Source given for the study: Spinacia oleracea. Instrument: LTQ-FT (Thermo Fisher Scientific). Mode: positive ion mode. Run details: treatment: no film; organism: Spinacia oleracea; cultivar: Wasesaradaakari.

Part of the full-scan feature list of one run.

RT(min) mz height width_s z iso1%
37.48 836.401 7.5e3 7 - -
37.48 469.280 7.3e3 13 - -
37.51 552.848 1.1e4 17 - -
37.51 607.266 9.0e3 120 1 32
37.54 691.063 1.7e4 20 - -
37.54 308.001 1.4e4 9 - -
37.54 460.711 8.6e3 6 - -
37.57 614.282 1.8e4 11 - -
37.57 364.321 1.6e4 7 - -
37.60 615.405 1.9e4 21 1 47
37.60 460.717 1.1e4 13 - -
37.60 425.280 1.1e4 26 - -
37.60 502.599 1.1e4 32 - -
37.60 368.573 7.3e3 36 - -
37.63 236.184 2.6e4 37 - -
37.63 426.262 1.2e4 9 - -
37.63 381.036 1.1e4 22 - -
37.63 621.272 8.0e3 20 - -
37.66 253.086 1.4e4 32 - -
37.66 394.901 1.1e4 38 - -
37.66 378.030 7.2e3 13 - -
37.70 541.282 2.9e4 45 - -
37.73 614.295 1.5e4 24 - -
37.73 394.905 8.9e3 24 - -
37.73 502.612 7.2e3 17 - -
37.76 691.070 1.9e4 36 - -
37.76 614.287 1.8e4 17 - -
37.76 789.791 1.5e4 36 - -
37.76 1105.688 1.1e4 26 - -
37.76 921.416 1.1e4 24 - -
37.76 460.721 8.6e3 17 - -
37.76 541.615 8.1e3 22 - -
37.79 350.117 2.7e4 50 - -
37.79 309.998 1.8e4 64 - -
37.79 824.408 1.6e4 17 1 38
37.79 691.085 1.3e4 17 - -
37.79 552.866 1.2e4 24 - -
37.79 502.606 8.2e3 24 - -
37.85 552.856 1.6e4 41 - -
37.85 551.854 1.3e4 195 - -
37.89 541.282 2.5e4 49 - -
37.98 425.275 1.2e4 30 - -
38.00 691.039 1.7e4 13 - -
38.00 460.700 8.6e3 21 - -
38.03 541.616 8.9e3 26 - -
38.03 1084.554 8.0e3 12 1 78
38.06 951.550 3.0e4 10 1 79
38.06 308.001 2.0e4 36 1 22
38.06 614.271 1.7e4 34 - -
38.06 789.771 1.5e4 14 - -
38.06 921.392 1.2e4 30 - -
38.06 1105.665 1.1e4 16 - -
38.06 1048.055 8.7e3 6 2 152
38.06 378.030 7.9e3 36 - -
38.11 236.184 2.6e4 29 - -
38.11 368.558 7.4e3 24 - -
38.14 614.263 1.7e4 21 - -
38.14 502.582 1.2e4 21 - -
38.14 394.888 1.2e4 24 - -
38.14 1074.593 1.1e4 26 - -
38.14 1105.652 1.0e4 21 - -
38.14 425.264 1.0e4 21 - -
38.14 1074.843 8.6e3 24 - -
38.17 921.381 1.1e4 19 - -
38.20 1074.342 2.5e4 25 - -
38.20 469.354 2.5e4 246 - -
38.20 1073.339 1.5e4 20 - -
38.20 552.837 1.4e4 23 - -
38.20 614.242 8.8e3 6 - -
38.20 789.739 8.0e3 11 - -
38.20 1430.785 7.9e3 24 3 207
38.23 811.391 7.3e3 191 - -
38.23 502.575 7.3e3 11 - -
38.23 425.258 7.2e3 16 - -
38.26 1073.590 2.3e4 28 - -
38.26 789.762 1.4e4 26 - -
38.26 716.524 1.2e4 158 - -
38.26 1382.048 1.1e4 15 - -
38.29 691.048 1.9e4 26 - -
38.29 394.894 1.2e4 47 - -
38.29 381.036 1.2e4 66 - -
38.29 502.586 1.0e4 15 - -
38.29 460.705 1.0e4 21 - -
38.32 425.268 9.3e3 36 - -
38.36 350.117 2.7e4 17 - -
38.36 378.030 8.1e3 56 - -
38.39 691.080 1.5e4 8 - -
38.39 614.296 1.4e4 8 - -
38.39 552.867 1.1e4 6 - -
38.39 541.616 1.0e4 47 - -
38.39 502.607 9.3e3 8 - -
38.42 1382.093 9.8e3 11 - -
38.42 517.338 8.4e3 10 - -
38.42 499.327 7.4e3 9 - -
38.45 661.381 2.5e4 10 1 30
38.45 691.069 1.8e4 8 - -
38.45 614.286 1.7e4 15 - -
38.45 552.859 1.4e4 11 - -
38.45 394.902 1.1e4 9 - -
38.45 425.278 1.0e4 13 - -
38.45 460.718 9.8e3 8 - -
38.45 1105.689 9.8e3 11 - -
38.45 368.576 8.1e3 8 - -
38.45 1287.669 7.7e3 8 1 71
38.45 701.374 7.3e3 15 - -
38.48 425.272 7.7e3 15 - -
38.52 502.592 8.3e3 19 - -
38.52 460.709 8.0e3 28 - -
38.55 309.998 1.7e4 37 - -
38.55 551.426 1.1e4 98 - -
38.58 236.184 2.3e4 23 - -
38.61 614.252 1.1e4 9 - -
38.64 691.027 1.3e4 15 - -
38.64 614.246 1.2e4 21 - -
38.64 921.367 8.4e3 19 - -
38.70 308.001 1.7e4 21 - -
38.70 691.002 1.2e4 8 - -
38.73 1382.023 1.0e4 19 - -
38.73 394.875 8.1e3 9 - -
38.76 614.260 1.9e4 26 - -
38.76 691.039 1.8e4 19 - -
38.76 552.833 1.6e4 11 - -
38.76 789.753 1.4e4 26 - -
38.76 394.883 1.3e4 21 - -
38.76 502.578 1.3e4 13 - -
38.76 460.696 1.1e4 15 - -
38.76 368.561 9.1e3 21 - -
38.76 253.086 7.3e3 13 - -
38.79 541.282 3.0e4 28 - -
38.79 309.998 1.9e4 21 1 15
38.83 614.270 1.8e4 11 - -
38.83 691.053 1.7e4 21 - -
38.83 789.771 1.5e4 19 - -
38.83 921.396 1.1e4 21 - -
38.83 394.892 1.1e4 13 - -
38.83 425.269 1.0e4 19 - -
38.86 552.841 1.5e4 19 - -
38.86 502.584 9.6e3 13 - -
38.86 460.704 9.3e3 13 - -
38.89 620.365 7.8e3 11 - -
38.92 452.278 9.5e3 10 - -
38.95 614.279 1.7e4 19 - -
38.95 552.849 1.5e4 17 - -
38.95 502.593 1.1e4 24 - -
38.95 394.896 1.0e4 22 - -
38.95 460.710 9.4e3 19 - -
38.99 691.064 1.8e4 26 - -
38.99 789.788 1.3e4 13 - -
38.99 394.902 1.1e4 21 - -
38.99 826.424 9.8e3 43 1 64
39.02 350.117 2.6e4 47 - -
39.05 308.001 1.7e4 11 - -
39.05 236.183 1.2e4 17 - -
39.08 309.998 1.9e4 34 - -
39.08 691.076 1.5e4 17 - -
39.08 789.799 1.3e4 5 - -
39.08 921.431 8.2e3 15 - -
39.11 236.184 2.4e4 36 - -
39.11 552.866 1.1e4 19 - -
39.11 394.908 8.6e3 26 - -
39.11 460.725 7.5e3 21 - -
39.14 253.086 9.4e3 36 - -
39.20 517.338 1.3e4 11 1 29
39.20 661.381 9.4e3 10 - -
39.20 1382.129 9.2e3 15 - -
39.20 502.616 8.9e3 13 - -
39.20 1287.667 7.3e3 11 - -
39.23 425.285 8.7e3 21 - -
39.23 382.030 7.9e3 17 - -
39.26 1049.815 1.9e4 23 - -
39.30 614.276 1.6e4 33 - -
39.30 551.426 1.0e4 36 1 48
39.30 425.274 7.4e3 19 - -
39.33 691.042 8.6e3 8 - -
39.36 789.788 1.3e4 21 - -
39.36 381.036 1.1e4 54 - -
39.36 1105.690 9.3e3 28 - -
39.36 382.030 7.5e3 74 - -
39.42 541.282 2.7e4 34 - -
39.42 1049.563 1.6e4 40 2 95
39.42 423.275 1.5e4 10 - -
39.42 1382.060 1.2e4 19 - -
39.42 1105.662 1.1e4 21 - -
39.42 620.365 1.0e4 11 1 29
39.42 921.393 9.7e3 24 - -
39.45 1050.316 1.0e4 23 - -
39.49 789.771 1.4e4 32 - -
39.49 425.267 9.3e3 33 - -
39.49 468.309 8.6e3 11 - -
39.49 1399.750 8.4e3 15 - -
39.49 1399.416 7.8e3 27 - -
39.52 502.616 1.0e4 9 - -
39.52 253.086 8.2e3 67 - -
39.55 308.001 1.8e4 19 - -
39.55 368.566 8.1e3 24 - -
39.58 614.265 1.7e4 11 - -
39.58 552.838 1.2e4 11 - -
39.58 502.582 1.1e4 18 - -
39.58 425.262 8.2e3 11 - -
39.61 350.117 2.5e4 30 - -
